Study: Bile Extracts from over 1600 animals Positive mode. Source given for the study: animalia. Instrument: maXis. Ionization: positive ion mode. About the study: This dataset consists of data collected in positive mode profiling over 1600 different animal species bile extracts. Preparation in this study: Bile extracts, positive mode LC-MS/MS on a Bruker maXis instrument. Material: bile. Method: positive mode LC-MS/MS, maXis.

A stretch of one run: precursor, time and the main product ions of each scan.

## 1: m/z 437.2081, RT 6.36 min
- 135.114|11
- 149.021|15
- 180.986|16
- 184.075|47
- 187.069|8
- 195.009|15
- 198.991|37
- 207.118|8
- 229.160|8
- 241.002|40
- 241.087|20
- 253.184|10
- 259.015|13
- 271.081|22
- 272.084|8
- 277.176|8
- 283.093|13
- 297.065|100
- 298.037|9
- 298.064|11
- 315.078|33
- 320.083|13
- 345.256|11
- 353.124|39
- 367.252|9
- 371.011|20
- 373.277|9
- 389.025|12
- 408.346|10
- 408.387|24
- 409.062|12
- 409.138|10
- 409.192|14
- 427.059|10
- 427.193|9
- 435.272|17

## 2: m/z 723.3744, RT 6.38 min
- 184.074|15
- 202.963|34
- 220.974|47
- 301.140|100
- 302.144|15
- 333.097|14
- 445.226|4

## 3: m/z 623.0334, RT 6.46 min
- 125.995|4
- 184.076|22
- 269.940|4
- 287.950|6
- 289.944|8
- 290.928|5
- 291.940|4
- 311.950|5
- 329.959|5
- 331.954|12
- 351.959|10
- 353.955|6
- 373.963|6
- 393.970|23
- 395.967|5
- 413.977|19
- 415.973|15
- 455.988|20
- 457.982|7
- 475.993|22
- 477.988|40
- 478.981|5
- 540.006|100
- 541.009|14
- 558.019|36
- 623.031|90

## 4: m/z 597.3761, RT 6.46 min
- 184.076|48
- 301.139|30
- 302.144|6
- 319.224|100
- 320.228|23
- 595.384|63

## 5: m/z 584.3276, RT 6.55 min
- 98.989|22
- 109.103|6
- 155.013|100
- 157.014|4
- 184.075|19
- 267.275|7
- 301.141|11
- 302.140|5
- 317.061|5
- 341.303|36
- 342.309|11
- 429.314|4
- 582.360|4

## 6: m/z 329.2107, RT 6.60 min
- 171.082|15
- 187.114|100
- 188.118|13
- 199.114|14
- 209.135|4
- 213.129|22
- 227.143|11
- 269.192|6

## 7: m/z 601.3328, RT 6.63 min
- 155.014|16
- 173.023|7
- 184.073|32
- 261.033|4
- 267.269|5
- 301.140|28
- 302.146|5
- 321.237|48
- 322.244|13
- 341.305|100
- 342.309|23

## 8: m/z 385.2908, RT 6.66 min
- 105.075|11
- 107.085|9
- 109.108|12
- 119.089|10
- 123.119|15
- 125.001|11
- 126.025|9
- 131.087|15
- 133.103|12
- 134.059|10
- 137.099|13
- 145.107|13
- 147.120|13
- 157.107|12
- 165.071|22
- 166.080|12
- 169.116|10
- 184.076|26
- 195.121|9
- 205.197|10
- 213.164|9
- 215.171|9
- 223.152|10
- 261.063|16
- 277.203|14
- 279.085|9
- 303.217|12
- 311.296|11
- 322.323|11
- 327.071|10
- 350.362|14
- 351.358|40
- 369.122|100
- 370.122|31
- 383.337|16
- 385.287|88

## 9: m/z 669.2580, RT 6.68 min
- 184.075|34
- 301.141|100
- 302.144|23
- 369.124|32
- 370.125|7
- 391.105|78
- 392.108|15

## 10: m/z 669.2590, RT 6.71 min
- 184.075|100
- 185.076|10
- 300.284|7
- 301.140|83
- 302.142|13
- 367.271|6
- 369.124|21
- 370.132|5
- 391.105|67
- 392.110|10

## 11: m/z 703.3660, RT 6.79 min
- 184.075|12
- 365.194|15
- 425.213|100
- 426.217|23

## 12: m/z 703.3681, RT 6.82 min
- 184.075|32
- 281.136|4
- 365.190|13
- 425.212|100
- 426.214|21
